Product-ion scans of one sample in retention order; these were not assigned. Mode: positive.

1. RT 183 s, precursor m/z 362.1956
362.197 100 / 360.190 15 / 359.694 8 / 356.694 7 / 353.411 9 / 352.686 7 / 350.188 7 / 341.244 7 / 334.931 8 / 330.892 9 / 330.798 8 / 323.227 8 / 308.115 8 / 297.226 7 / 282.234 8 / 279.221 8 / 273.054 7 / 154.161 7

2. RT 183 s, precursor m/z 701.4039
701.401 100 / 698.717 12 / 698.424 14 / 697.361 17 / 685.328 15 / 636.356 13 / 593.576 18 / 588.326 16 / 571.301 12 / 551.510 18 / 550.790 14 / 536.628 12 / 314.890 13 / 244.131 13 / 241.083 12 / 229.105 13 / 221.064 11 / 104.059 11

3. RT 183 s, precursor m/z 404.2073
404.208 100 / 402.192 12 / 401.199 32 / 396.469 16 / 393.374 14 / 384.092 13 / 382.686 13 / 382.046 14 / 381.112 14 / 362.192 14 / 306.250 13 / 301.152 17 / 275.139 15 / 244.887 13 / 209.129 12 / 189.043 13 / 133.089 13 / 119.039 12

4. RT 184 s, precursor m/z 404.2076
404.210 100 / 402.702 7 / 402.200 7 / 402.088 7 / 401.710 7 / 401.199 7 / 394.218 7 / 385.887 8 / 383.410 7 / 380.274 8 / 373.871 8 / 330.140 8 / 324.839 7 / 318.873 6 / 298.878 8 / 284.024 6 / 214.918 6 / 159.059 7

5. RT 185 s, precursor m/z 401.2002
401.199 100 / 399.685 26 / 398.686 66 / 391.215 28 / 389.675 23 / 373.421 21 / 368.167 21 / 342.125 26 / 321.856 22 / 310.984 19 / 302.005 22 / 290.063 23 / 284.860 22 / 277.108 22 / 219.087 22 / 205.065 19 / 199.108 20 / 163.031 43

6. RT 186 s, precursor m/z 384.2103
384.207 100 / 382.697 11 / 382.197 42 / 382.138 14 / 381.707 11 / 373.728 14 / 346.828 12 / 345.348 12 / 341.794 12 / 338.149 10 / 274.163 13 / 270.190 11 / 253.017 14 / 195.126 10 / 194.063 10 / 189.037 10 / 177.112 11 / 136.062 13

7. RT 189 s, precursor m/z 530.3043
524.283 11 / 508.653 11 / 495.290 10 / 463.998 11 / 409.814 10 / 399.205 11 / 376.220 11 / 367.194 11 / 302.151 23 / 284.156 10 / 239.120 11 / 230.162 16 / 229.158 100 / 226.069 11 / 217.157 11 / 203.150 11 / 155.085 16 / 136.089 11

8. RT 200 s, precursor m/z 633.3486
633.348 100 / 631.824 12 / 631.339 11 / 630.844 38 / 630.395 11 / 625.769 17 / 608.320 11 / 582.566 11 / 568.689 14 / 530.788 11 / 527.448 13 / 414.149 11 / 383.282 10 / 378.860 13 / 351.175 12 / 230.115 10 / 219.131 11 / 198.090 11

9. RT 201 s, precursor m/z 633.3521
633.346 100 / 631.749 10 / 630.836 33 / 630.344 21 / 624.834 11 / 622.832 10 / 620.056 10 / 602.067 13 / 579.646 10 / 578.827 10 / 560.471 13 / 528.101 14 / 523.782 11 / 437.230 11 / 376.193 11 / 351.656 10 / 324.122 11 / 294.889 10

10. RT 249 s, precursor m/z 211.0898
211.090 100 / 197.048 3 / 194.082 4 / 193.079 9 / 192.068 13 / 182.094 4 / 169.077 11 / 168.927 3 / 168.074 6 / 166.070 4 / 165.061 4 / 149.062 4 / 140.052 5 / 139.056 3 / 129.060 4 / 115.056 5 / 114.051 2 / 94.050 4

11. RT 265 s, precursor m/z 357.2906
357.292 100 / 355.272 9 / 340.265 15 / 332.823 6 / 324.896 7 / 315.109 7 / 313.036 7 / 299.246 9 / 298.244 15 / 297.259 8 / 284.786 6 / 279.231 8 / 274.849 8 / 271.928 7 / 204.891 6 / 200.207 9 / 172.051 7 / 98.898 6

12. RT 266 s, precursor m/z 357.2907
357.290 100 / 341.271 16 / 340.265 27 / 315.257 8 / 307.086 9 / 298.242 21 / 294.260 10 / 285.125 9 / 277.112 9 / 254.249 8 / 230.891 10 / 211.118 11 / 204.934 9 / 200.208 10 / 175.122 10 / 158.096 9 / 117.070 9 / 114.102 8

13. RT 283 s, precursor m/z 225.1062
225.107 100 / 216.861 13 / 209.103 7 / 208.086 8 / 207.097 21 / 206.087 32 / 205.081 28 / 197.917 12 / 197.042 5 / 196.111 8 / 195.101 6 / 185.063 10 / 178.991 8 / 169.074 7 / 165.077 10 / 114.955 10 / 109.108 8 / 91.056 12

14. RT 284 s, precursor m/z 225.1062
225.107 77 / 208.092 9 / 208.038 9 / 207.095 43 / 206.088 100 / 206.052 11 / 205.080 56 / 196.864 8 / 196.108 14 / 195.095 10 / 181.078 9 / 179.148 9 / 171.084 12 / 167.066 8 / 150.032 9 / 130.942 10 / 116.003 8 / 115.056 12

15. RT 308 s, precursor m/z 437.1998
437.199 100 / 386.728 10 / 376.344 14 / 370.862 8 / 351.876 8 / 348.898 10 / 330.173 8 / 326.159 9 / 318.109 12 / 308.258 11 / 297.144 10 / 236.913 8 / 194.884 8 / 192.882 9 / 183.861 10 / 178.885 10 / 158.928 12 / 136.059 9

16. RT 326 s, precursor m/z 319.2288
319.229 100 / 317.328 58 / 317.213 14 / 317.180 17 / 316.326 92 / 301.214 24 / 298.314 22 / 286.254 15 / 285.908 13 / 281.136 12 / 277.178 15 / 277.089 13 / 276.083 14 / 260.147 12 / 255.291 15 / 242.115 14 / 212.099 12 / 189.924 14

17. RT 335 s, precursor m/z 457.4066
457.409 100 / 417.715 5 / 412.395 6 / 400.340 5 / 399.333 9 / 398.335 17 / 387.146 7 / 381.331 5 / 380.321 14 / 373.286 8 / 372.338 5 / 350.266 5 / 334.323 5 / 314.985 6 / 298.981 6 / 282.291 8 / 175.151 6 / 158.079 10

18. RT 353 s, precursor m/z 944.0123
944.012 100 / 894.936 11 / 882.355 12 / 854.388 14 / 833.432 13 / 828.324 15 / 826.082 17 / 755.719 10 / 645.121 11 / 621.161 15 / 574.281 12 / 570.256 11 / 506.659 16 / 435.078 11 / 400.940 10 / 337.210 10 / 297.161 10 / 294.186 12

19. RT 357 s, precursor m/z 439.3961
439.394 100 / 420.280 8 / 409.182 11 / 396.868 8 / 383.165 10 / 381.328 28 / 380.323 48 / 355.864 8 / 350.359 11 / 350.002 12 / 337.341 12 / 327.191 10 / 313.071 9 / 266.266 12 / 265.261 19 / 221.952 10 / 211.957 9 / 167.117 9

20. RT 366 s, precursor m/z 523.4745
523.481 100 / 508.021 16 / 507.521 20 / 503.789 15 / 500.496 16 / 498.508 21 / 491.830 18 / 481.201 14 / 480.494 18 / 480.211 13 / 478.852 18 / 465.709 14 / 459.676 14 / 439.991 13 / 394.005 13 / 368.850 13 / 355.231 13 / 336.854 13

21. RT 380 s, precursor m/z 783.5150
781.468 7 / 780.506 8 / 723.024 6 / 718.251 6 / 716.567 6 / 688.643 8 / 647.376 7 / 607.638 6 / 586.581 8 / 551.505 5 / 529.240 6 / 524.484 42 / 523.482 100 / 523.031 5 / 503.762 7 / 456.369 6 / 387.268 6 / 256.318 9

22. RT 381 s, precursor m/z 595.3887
595.387 100 / 546.570 11 / 543.204 12 / 529.807 13 / 523.286 11 / 509.272 12 / 503.597 13 / 494.175 12 / 492.245 11 / 489.139 15 / 464.259 12 / 462.256 13 / 456.140 11 / 447.213 11 / 334.960 13 / 291.844 12 / 137.128 11 / 133.088 14

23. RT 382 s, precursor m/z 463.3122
463.310 100 / 461.256 10 / 441.862 10 / 426.931 16 / 415.186 10 / 397.174 10 / 379.170 21 / 369.366 10 / 347.013 12 / 346.202 14 / 343.204 11 / 273.071 12 / 254.903 14 / 223.047 10 / 194.923 12 / 184.831 11 / 132.071 10 / 115.081 16

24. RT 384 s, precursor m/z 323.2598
323.260 100 / 321.267 12 / 321.216 31 / 321.124 11 / 320.679 14 / 293.112 10 / 292.881 10 / 281.176 11 / 278.030 10 / 257.146 12 / 251.208 10 / 241.126 10 / 211.092 14 / 171.009 14 / 159.036 12 / 137.101 11 / 110.982 13 / 109.101 10

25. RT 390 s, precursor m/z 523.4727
523.479 100 / 521.658 6 / 513.536 6 / 508.505 6 / 501.310 5 / 499.277 6 / 490.001 5 / 488.563 5 / 480.988 8 / 480.482 5 / 469.179 5 / 460.186 5 / 411.022 5 / 409.802 5 / 376.355 5 / 369.094 5 / 324.247 5 / 263.914 6

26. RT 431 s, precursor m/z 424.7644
424.766 100 / 421.847 23 / 419.209 26 / 412.246 25 / 403.249 27 / 402.215 22 / 401.185 23 / 324.036 36 / 299.120 37 / 290.119 38 / 272.109 23 / 265.004 32 / 233.071 32 / 227.105 22 / 222.993 30 / 184.066 32 / 174.071 23 / 161.066 39

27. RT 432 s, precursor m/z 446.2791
446.274 100 / 444.764 29 / 439.003 19 / 422.697 17 / 408.936 14 / 398.006 15 / 391.180 19 / 321.046 15 / 265.117 14 / 239.104 14 / 233.075 41 / 196.088 14 / 192.043 15 / 163.036 14 / 160.058 14 / 113.055 19 / 111.046 15 / 100.998 14

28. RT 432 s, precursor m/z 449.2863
449.287 100 / 447.784 15 / 447.156 15 / 446.777 28 / 446.285 39 / 418.935 15 / 397.919 16 / 381.170 15 / 367.160 14 / 356.273 14 / 305.843 15 / 300.272 18 / 284.142 15 / 277.101 14 / 218.093 13 / 209.944 14 / 199.083 14 / 147.118 16

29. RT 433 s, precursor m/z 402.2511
402.249 100 / 400.324 15 / 400.219 13 / 399.357 12 / 308.936 13 / 299.122 20 / 290.119 24 / 277.093 20 / 262.133 24 / 251.088 18 / 233.074 12 / 228.986 17 / 227.108 25 / 203.082 12 / 189.047 12 / 174.084 16 / 161.061 15 / 136.931 12

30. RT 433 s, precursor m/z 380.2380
380.235 100 / 378.244 30 / 367.152 14 / 348.396 13 / 341.202 12 / 337.213 11 / 322.127 14 / 289.078 16 / 287.089 13 / 246.998 13 / 228.988 25 / 225.095 17 / 210.975 11 / 207.056 11 / 192.958 13 / 189.045 12 / 183.085 15 / 136.942 15

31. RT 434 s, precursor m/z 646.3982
646.400 100 / 644.401 12 / 643.409 12 / 632.359 16 / 630.435 12 / 623.351 12 / 616.663 11 / 615.833 14 / 591.335 12 / 569.425 12 / 550.678 12 / 490.847 12 / 439.278 11 / 329.880 12 / 309.293 16 / 243.128 13 / 189.048 12 / 97.101 14

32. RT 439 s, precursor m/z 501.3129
501.311 100 / 499.810 14 / 499.290 10 / 498.790 18 / 498.300 22 / 492.139 9 / 489.271 11 / 479.283 9 / 441.912 9 / 436.942 9 / 429.207 11 / 416.797 10 / 307.265 15 / 283.267 22 / 265.256 10 / 239.156 9 / 226.095 9 / 183.088 10

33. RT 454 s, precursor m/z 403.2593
403.259 100 / 401.310 4 / 401.237 11 / 321.134 4 / 309.285 10 / 277.096 6 / 265.256 3 / 233.072 10 / 225.062 3 / 203.053 3 / 196.089 9 / 190.986 3 / 189.048 9 / 174.079 9 / 171.141 5 / 152.064 5 / 145.017 5 / 139.057 3

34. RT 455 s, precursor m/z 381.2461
381.245 100 / 379.730 7 / 379.236 12 / 354.260 4 / 313.206 10 / 309.284 5 / 297.240 5 / 277.103 11 / 259.091 5 / 249.128 4 / 236.182 5 / 233.076 12 / 196.077 5 / 189.049 12 / 183.080 4 / 161.067 7 / 145.020 7 / 95.083 5

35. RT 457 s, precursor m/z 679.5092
676.915 7 / 676.476 14 / 676.366 8 / 675.484 11 / 675.438 9 / 668.218 8 / 650.745 7 / 357.292 7 / 317.007 7 / 311.290 9 / 310.332 7 / 310.282 46 / 309.282 100 / 300.045 8 / 273.258 8 / 266.274 11 / 152.064 7 / 120.097 10

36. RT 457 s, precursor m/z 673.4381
673.438 100 / 671.455 9 / 653.346 10 / 630.404 9 / 625.232 8 / 611.876 9 / 561.955 8 / 550.324 9 / 549.498 8 / 546.853 11 / 445.796 8 / 401.243 8 / 360.109 9 / 309.283 22 / 283.267 8 / 246.080 9 / 222.999 9 / 196.091 9

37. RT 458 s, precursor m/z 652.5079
652.511 18 / 649.417 9 / 636.485 18 / 635.482 16 / 613.338 10 / 537.747 9 / 520.296 8 / 445.259 9 / 425.256 8 / 404.848 11 / 337.308 10 / 333.284 11 / 311.293 11 / 310.285 33 / 309.283 100 / 206.940 9 / 145.013 9 / 133.090 16

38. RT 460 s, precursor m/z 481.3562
481.357 100 / 478.303 8 / 453.213 7 / 450.292 6 / 438.753 6 / 400.204 6 / 393.216 5 / 314.992 5 / 309.104 6 / 256.917 6 / 252.126 6 / 222.857 6 / 197.112 5 / 185.063 7 / 166.065 6 / 144.076 6 / 135.119 6 / 122.065 6

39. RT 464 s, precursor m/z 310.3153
310.315 100 / 293.288 26 / 275.277 19 / 268.267 8 / 254.247 7 / 240.236 6 / 212.204 8 / 191.184 8 / 170.158 8 / 163.153 7 / 149.136 9 / 135.119 8 / 128.108 10 / 123.119 12 / 121.105 8 / 114.093 6 / 111.119 7 / 111.082 5

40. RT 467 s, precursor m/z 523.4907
521.341 92 / 503.303 97 / 502.313 100 / 498.505 74 / 480.996 56 / 480.499 64 / 478.391 57 / 399.214 63 / 381.765 58 / 312.702 64 / 309.283 84 / 255.109 57 / 252.107 55 / 250.937 61 / 242.035 64 / 237.152 56 / 136.933 56 / 133.099 54

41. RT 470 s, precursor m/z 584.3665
584.360 57 / 582.371 100 / 581.970 17 / 581.865 63 / 581.364 63 / 580.864 41 / 580.388 23 / 570.445 16 / 558.345 16 / 557.119 19 / 554.357 16 / 523.478 18 / 461.298 16 / 437.321 16 / 410.853 16 / 309.283 19 / 199.125 16 / 142.072 21

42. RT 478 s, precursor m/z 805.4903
805.498 95 / 803.533 44 / 801.519 19 / 761.481 13 / 746.539 17 / 743.510 15 / 743.467 12 / 525.485 12 / 523.481 41 / 472.817 13 / 419.253 13 / 309.282 34 / 299.267 12 / 283.275 13 / 283.024 100 / 138.963 14 / 109.099 12 / 95.087 25

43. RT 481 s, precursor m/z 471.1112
471.113 100 / 469.310 43 / 468.287 25 / 426.693 34 / 417.186 20 / 415.308 25 / 404.212 27 / 395.167 20 / 306.891 19 / 284.034 22 / 262.130 24 / 231.051 19 / 211.078 19 / 172.153 25 / 172.119 23 / 128.151 27 / 116.056 52 / 103.120 20

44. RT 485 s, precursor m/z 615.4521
615.451 60 / 613.511 6 / 613.436 100 / 613.363 10 / 612.447 6 / 612.034 9 / 611.473 6 / 606.903 6 / 598.266 6 / 598.047 8 / 443.280 11 / 418.024 7 / 356.991 7 / 332.073 9 / 331.174 10 / 310.224 10 / 283.257 12 / 257.137 9

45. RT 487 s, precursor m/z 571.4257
571.424 100 / 569.880 10 / 569.409 69 / 569.322 8 / 567.396 11 / 551.528 9 / 537.831 13 / 476.336 9 / 474.852 13 / 453.336 9 / 335.011 9 / 309.299 11 / 309.272 10 / 299.260 9 / 286.113 9 / 243.879 12 / 211.075 11 / 138.113 13

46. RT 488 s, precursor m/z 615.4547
615.453 57 / 613.868 14 / 613.436 100 / 612.836 15 / 611.901 11 / 558.289 10 / 555.388 9 / 382.752 10 / 371.252 10 / 360.362 9 / 356.082 11 / 329.732 13 / 290.296 9 / 272.988 8 / 217.151 9 / 215.073 8 / 210.189 8 / 184.998 10

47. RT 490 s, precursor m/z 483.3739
483.374 100 / 481.359 43 / 480.786 5 / 480.341 4 / 465.241 5 / 423.163 7 / 422.304 5 / 392.175 6 / 385.188 4 / 366.162 6 / 361.208 8 / 333.299 6 / 311.300 5 / 309.814 7 / 306.156 5 / 283.281 5 / 218.987 5 / 193.106 7

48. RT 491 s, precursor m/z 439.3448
439.345 94 / 437.330 100 / 437.246 10 / 432.907 12 / 419.900 8 / 410.378 9 / 402.347 14 / 355.309 15 / 348.337 12 / 337.319 9 / 331.975 8 / 314.872 15 / 314.216 9 / 309.097 16 / 256.939 13 / 238.966 14 / 211.098 9 / 154.967 12

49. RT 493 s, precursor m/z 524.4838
524.478 100 / 522.600 14 / 521.396 29 / 521.263 13 / 506.337 10 / 505.331 10 / 445.796 14 / 381.916 14 / 369.345 10 / 367.327 14 / 355.324 9 / 311.296 12 / 304.141 14 / 246.951 12 / 208.227 9 / 192.962 10 / 135.126 14 / 113.141 11

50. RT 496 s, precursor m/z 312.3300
312.330 100 / 310.306 16 / 296.157 7 / 292.115 7 / 283.113 5 / 280.109 6 / 276.281 9 / 275.276 8 / 270.124 9 / 256.270 7 / 233.230 6 / 211.121 8 / 153.164 6 / 135.124 9 / 129.112 6 / 128.112 7 / 112.120 8 / 100.079 11

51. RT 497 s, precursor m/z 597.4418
597.443 100 / 595.501 8 / 595.434 8 / 594.420 7 / 594.367 10 / 593.368 7 / 583.209 10 / 533.857 12 / 533.164 7 / 495.144 7 / 456.930 10 / 427.264 8 / 415.960 8 / 364.873 7 / 327.223 9 / 315.278 8 / 310.297 8 / 299.260 8

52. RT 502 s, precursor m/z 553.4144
553.417 100 / 551.642 25 / 551.549 11 / 551.504 23 / 551.395 8 / 551.360 15 / 551.262 11 / 550.638 14 / 537.415 8 / 488.259 7 / 415.259 8 / 398.268 7 / 311.292 8 / 301.013 10 / 298.338 7 / 286.133 7 / 140.081 8 / 109.101 7

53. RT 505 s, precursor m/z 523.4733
523.480 100 / 521.384 24 / 519.439 11 / 484.295 12 / 397.308 12 / 393.263 10 / 369.346 16 / 339.331 13 / 325.014 10 / 255.233 9 / 253.163 9 / 229.928 10 / 225.223 12 / 222.234 11 / 210.125 14 / 180.893 9 / 111.124 10 / 95.087 10

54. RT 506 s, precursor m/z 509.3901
509.389 100 / 507.833 3 / 507.373 15 / 506.344 3 / 494.288 5 / 493.253 3 / 487.197 3 / 474.332 3 / 449.221 3 / 437.296 3 / 416.273 3 / 361.341 3 / 310.280 4 / 299.146 3 / 282.846 3 / 235.172 3 / 211.205 3 / 124.947 4

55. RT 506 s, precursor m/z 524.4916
522.963 65 / 522.599 83 / 522.481 63 / 522.325 92 / 521.405 100 / 521.336 68 / 510.004 63 / 508.007 80 / 507.411 67 / 505.330 63 / 485.403 67 / 427.289 73 / 381.310 62 / 369.339 63 / 352.081 67 / 190.984 78 / 97.105 63 / 95.085 62

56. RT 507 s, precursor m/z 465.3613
465.360 100 / 463.359 17 / 462.333 10 / 460.163 11 / 449.107 9 / 443.347 9 / 407.333 9 / 386.278 9 / 346.998 8 / 323.839 9 / 307.298 8 / 267.210 8 / 262.961 9 / 254.049 11 / 252.066 9 / 202.065 14 / 173.156 9 / 118.975 8

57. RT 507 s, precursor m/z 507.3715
507.372 100 / 505.460 21 / 505.356 42 / 471.434 12 / 460.188 17 / 445.788 18 / 324.115 24 / 316.784 16 / 310.290 14 / 309.282 16 / 299.125 28 / 293.780 17 / 275.201 11 / 265.259 12 / 248.727 14 / 231.075 14 / 205.113 14

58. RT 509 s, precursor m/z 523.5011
521.475 19 / 521.392 100 / 521.168 18 / 521.136 26 / 520.864 18 / 519.725 18 / 498.508 20 / 483.271 19 / 476.461 20 / 469.269 24 / 467.057 21 / 466.365 22 / 453.171 27 / 369.338 35 / 360.328 19 / 306.361 19 / 305.162 19 / 207.209 19

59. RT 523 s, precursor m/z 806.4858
804.017 10 / 759.189 9 / 739.451 12 / 551.499 23 / 524.473 21 / 523.478 35 / 504.950 9 / 489.218 10 / 476.318 8 / 415.956 10 / 414.254 8 / 413.272 13 / 409.302 9 / 299.260 9 / 284.026 17 / 283.026 100 / 265.068 10 / 265.014 16

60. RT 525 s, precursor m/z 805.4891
805.497 77 / 803.460 7 / 802.152 8 / 801.549 7 / 753.451 9 / 739.454 7 / 546.447 8 / 526.480 7 / 524.482 16 / 523.481 43 / 360.328 12 / 336.870 6 / 284.029 14 / 283.023 100 / 268.991 7 / 247.211 7 / 203.053 7 / 199.099 7

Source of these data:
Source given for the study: Homo sapiens
Instrument: maXis
Medium: LAC
Project: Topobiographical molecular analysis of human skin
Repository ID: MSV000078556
